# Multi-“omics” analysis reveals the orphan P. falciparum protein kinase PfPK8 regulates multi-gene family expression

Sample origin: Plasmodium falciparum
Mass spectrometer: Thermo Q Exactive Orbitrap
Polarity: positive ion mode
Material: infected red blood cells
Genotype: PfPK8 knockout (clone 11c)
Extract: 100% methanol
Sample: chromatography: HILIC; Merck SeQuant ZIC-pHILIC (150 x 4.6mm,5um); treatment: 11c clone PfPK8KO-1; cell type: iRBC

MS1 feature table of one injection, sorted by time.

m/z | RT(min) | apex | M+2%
253.079 | 12.93 | 2.4e5 | -
433.168 | 12.93 | 2.1e5 | -
734.568 | 12.93 | 2.0e5 | -
428.166 | 12.93 | 2.0e5 | -
235.173 | 12.93 | 2.0e5 | -
183.065 | 12.93 | 1.7e5 | -
183.078 | 12.93 | 1.6e5 | -
232.101 | 12.93 | 1.3e5 | -
374.238 | 12.95 | 9.3e5 | -
220.037 | 12.95 | 7.3e5 | -
375.222 | 12.95 | 3.5e5 | -
161.081 | 12.95 | 1.5e5 | -
269.194 | 12.95 | 1.5e5 | -
380.112 | 12.95 | 1.5e5 | -
242.019 | 12.95 | 1.4e5 | -
400.133 | 12.96 | 4.9e5 | -
416.106 | 12.96 | 2.7e5 | -
393.169 | 12.96 | 2.0e5 | -
452.360 | 12.96 | 1.5e5 | -
332.092 | 12.96 | 1.4e5 | -
349.118 | 12.98 | 1.1e6 | -
136.043 | 12.98 | 3.1e5 | -
194.118 | 12.98 | 2.7e5 | -
414.162 | 12.98 | 2.6e5 | -
762.598 | 12.98 | 2.2e5 | -
351.250 | 12.98 | 2.0e5 | -
560.228 | 12.98 | 1.8e5 | -
476.270 | 12.98 | 1.8e5 | -
474.102 | 12.98 | 1.6e5 | -
340.797 | 12.98 | 1.5e5 | -
458.177 | 12.98 | 1.4e5 | -
314.085 | 12.98 | 1.4e5 | -
420.179 | 12.98 | 1.4e5 | -
129.055 | 12.98 | 1.3e5 | -
358.161 | 12.99 | 3.1e5 | -
357.214 | 12.99 | 2.6e5 | -
229.155 | 12.99 | 2.2e5 | -
158.154 | 12.99 | 1.9e5 | -
147.065 | 12.99 | 1.6e5 | -
282.118 | 12.99 | 1.3e5 | -
